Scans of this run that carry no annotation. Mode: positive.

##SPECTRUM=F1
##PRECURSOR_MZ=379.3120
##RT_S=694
Ion m/z    norm. int.
---------------------
95.081     100
95.088     87
109.101    86
109.107    82
97.061     73
97.067     70
95.075     66
111.073    63
107.087    59
102.124    56
97.073     54
109.094    54
102.131    52
145.095    52

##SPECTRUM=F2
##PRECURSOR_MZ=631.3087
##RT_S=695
Ion m/z    norm. int.
---------------------
411.688    100
95.081     90
95.088     81
423.210    60
411.662    59
231.090    56
423.197    56
231.100    54
631.303    52
335.227    50
411.765    50
95.075     49
231.081    47
95.094     46

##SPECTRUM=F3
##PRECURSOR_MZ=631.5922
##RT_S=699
Ion m/z    norm. int.
---------------------
411.688    100
423.197    87
199.063    76
327.160    76
411.662    67
411.765    67
177.081    66
441.219    65
274.143    62
203.062    57
135.077    56
273.135    55
326.149    53
369.186    51

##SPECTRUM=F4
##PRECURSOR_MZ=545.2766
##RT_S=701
Ion m/z    norm. int.
---------------------
102.124    100
411.662    85
102.131    84
102.118    72
411.688    56
395.220    40
395.207    38
101.068    35
102.137    34
125.097    28
411.765    28
395.232    26
101.062    25
102.112    22

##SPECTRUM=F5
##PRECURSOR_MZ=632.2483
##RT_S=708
Ion m/z    norm. int.
---------------------
203.071    100
97.061     85
107.080    82
273.135    82
411.688    82
423.197    77
97.055     71
135.077    59
411.765    56
411.662    53
97.067     53
337.253    50
425.212    49
327.148    45

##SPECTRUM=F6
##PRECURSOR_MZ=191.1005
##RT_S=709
Ion m/z    norm. int.
---------------------
103.057    100
123.046    51
108.902    37
131.048    25
125.097    20

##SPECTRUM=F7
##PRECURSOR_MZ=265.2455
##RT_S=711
Ion m/z    norm. int.
---------------------
95.081     100
95.088     93
95.075     49
95.094     47
107.080    42
97.098     35
109.028    30
181.058    30
97.105     29
107.074    29
107.087    28
147.068    27
98.102     26
104.033    26

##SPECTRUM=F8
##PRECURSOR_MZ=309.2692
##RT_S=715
Ion m/z    norm. int.
---------------------
97.092     100
121.102    92
97.098     87
97.086     74
121.095    68
161.097    68
138.113    66
133.099    64
138.105    64
121.109    60
119.084    58
133.091    58
141.062    55
141.069    55

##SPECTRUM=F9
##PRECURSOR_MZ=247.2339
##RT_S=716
Ion m/z    norm. int.
---------------------
102.124    100
102.131    86
102.118    53
161.056    44
96.929     35
161.064    34
96.936     33
102.137    32
131.070    32
108.081    27
161.048    26
109.101    24
114.962    24
131.062    24

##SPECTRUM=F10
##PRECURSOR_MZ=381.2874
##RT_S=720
Ion m/z    norm. int.
---------------------
102.131    100
343.322    50
214.011    47
123.123    42
116.966    40
184.113    40
379.310    36
110.105    34
223.128    31
98.109     30
211.141    30
213.111    30
98.102     29
157.107    29

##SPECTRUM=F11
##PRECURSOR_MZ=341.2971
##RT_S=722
Ion m/z    norm. int.
---------------------
95.081     100
95.088     84
95.075     64
95.094     59
97.098     56
97.105     45
95.100     37
97.092     36
111.093    36
111.100    36
98.096     35
98.102     32
111.106    30
111.113    30

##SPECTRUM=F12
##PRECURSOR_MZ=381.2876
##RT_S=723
Ion m/z    norm. int.
---------------------
102.124    100
102.118    70
102.131    68
97.098     55
97.105     47
129.063    30
97.092     26
156.988    25
199.000    25
121.095    25
156.980    25
119.091    24
102.137    23
203.062    23

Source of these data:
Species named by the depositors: Fungi
Mass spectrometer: micrOTOF
Preparation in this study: Crude extracts of fungal pure cultures analysed by UPLC-HR-ESI-MS/MS on a micrOTOF instrument.
Sample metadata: setting: root endosphere of plants, Europe; material: crude extract of pure culture; method: UPLC-HR-ESI-MS/MS micrOTOF
Data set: Metabolomics-based chemotaxonomy of root endophytic fungi - UPLC-HR-ESI-MS/MS dataset
Accession: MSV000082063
